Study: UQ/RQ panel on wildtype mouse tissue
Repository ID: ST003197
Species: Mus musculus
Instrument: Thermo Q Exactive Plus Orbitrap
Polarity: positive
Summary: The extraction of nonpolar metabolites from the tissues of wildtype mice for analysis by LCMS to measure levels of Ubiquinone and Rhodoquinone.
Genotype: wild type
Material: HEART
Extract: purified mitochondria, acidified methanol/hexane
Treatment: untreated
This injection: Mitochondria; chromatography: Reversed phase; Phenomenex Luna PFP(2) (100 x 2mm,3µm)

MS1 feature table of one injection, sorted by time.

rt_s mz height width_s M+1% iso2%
424 904.842 1.8e4 7 - -
424 835.572 2.3e4 62 - -
424 661.503 2.3e4 31 - -
424 885.683 2.3e4 6 - -
424 894.700 2.0e4 5 - -
425 911.687 5.3e4 14 71 57
425 631.624 2.7e4 9 - -
425 652.627 2.6e4 7 - -
425 624.601 2.5e4 6 - -
425 746.558 1.7e4 5 - -
425 858.663 1.6e4 7 - -
425 619.426 1.6e4 12 - -
425 683.639 2.5e4 14 - -
425 666.475 1.9e4 15 - -
425 983.815 1.8e4 10 - -
425 867.695 1.8e4 14 - -
426 957.789 4.6e4 14 - -
426 669.435 2.6e4 6 - -
426 665.627 2.2e4 12 - -
427 698.658 3.8e4 15 - -
427 983.806 2.0e4 7 - -
427 927.837 3.5e4 17 - -
428 682.636 4.7e4 17 - -
428 673.530 2.0e4 20 - -
429 714.644 6.0e4 7 38 -
429 652.631 2.6e4 15 - -
429 710.509 2.5e4 60 - -
429 978.861 1.7e4 11 90 -
429 958.786 3.0e4 12 - -
430 686.410 4.3e4 9 - -
430 973.761 3.2e4 14 77 -
430 898.762 2.3e4 8 - -
430 885.688 2.3e4 2 - -
430 618.631 2.2e4 20 - -
430 836.586 1.9e4 26 - -
430 854.581 1.7e4 19 - -
430 820.610 1.6e4 3 - -
430 952.843 4.2e4 9 93 -
431 682.491 2.0e4 15 - -
431 762.562 1.7e4 66 - -
432 880.637 4.6e4 5 - -
432 776.788 3.4e4 11 53 -
432 610.611 5.2e4 18 46 -
432 935.734 4.4e4 9 - -
432 604.612 2.9e4 23 - -
432 948.731 2.6e4 7 - -
432 792.581 2.3e4 25 - -
432 781.750 2.1e4 9 - -
432 917.680 1.7e4 9 - -
432 804.816 1.6e4 10 56 -
433 701.408 4.0e4 30 - -
433 819.604 1.7e4 5 - -
433 687.404 1.7e4 10 - -
434 914.826 6.3e4 9 64 -
434 774.587 2.2e4 58 - -
434 938.710 2.1e4 13 - -
435 919.757 5.8e4 8 54 -
435 911.716 4.4e4 9 - -
435 936.734 2.9e4 9 - -
435 604.617 2.1e4 11 - -
435 648.472 1.7e4 8 - -
435 710.666 1.6e4 17 - -
436 631.640 2.9e4 7 - -
436 951.695 2.6e4 9 - -
436 843.692 1.9e4 3 - -
436 967.653 1.7e4 9 - -
436 677.472 1.6e4 9 - -
437 793.593 2.0e4 23 - -
437 858.671 1.8e4 2 - -
437 891.831 1.8e4 12 63 -
437 705.514 1.7e4 44 65 -
437 631.625 2.5e4 7 - -
437 682.482 2.2e4 15 - -
437 791.548 2.0e4 7 - -
438 886.700 1.7e4 22 - -
438 901.823 2.7e4 9 - -
438 617.467 1.9e4 89 - -
438 746.567 1.8e4 16 - -
439 925.679 2.2e4 5 - -
440 836.771 5.6e4 7 - -
440 686.400 4.0e4 23 - -
440 885.707 3.3e4 13 - -
440 774.437 1.8e4 5 33 -
440 656.523 1.6e4 39 - -
441 841.730 5.0e4 7 56 30
441 858.688 2.4e4 7 45 -
442 857.697 3.5e4 6 - -
442 601.465 2.0e4 28 - -
442 837.772 3.3e4 9 33 -
442 814.651 1.6e4 6 - -
443 638.616 2.8e4 12 - -
443 880.772 1.9e4 14 - -
443 953.845 1.8e4 10 - -
444 919.715 2.8e4 7 - -
444 917.702 1.7e4 35 - -
445 978.858 1.6e4 7 - -
445 774.579 1.9e4 13 - -
446 689.536 1.9e4 8 - -
447 991.744 1.7e4 7 - -
447 791.556 1.7e4 17 - -
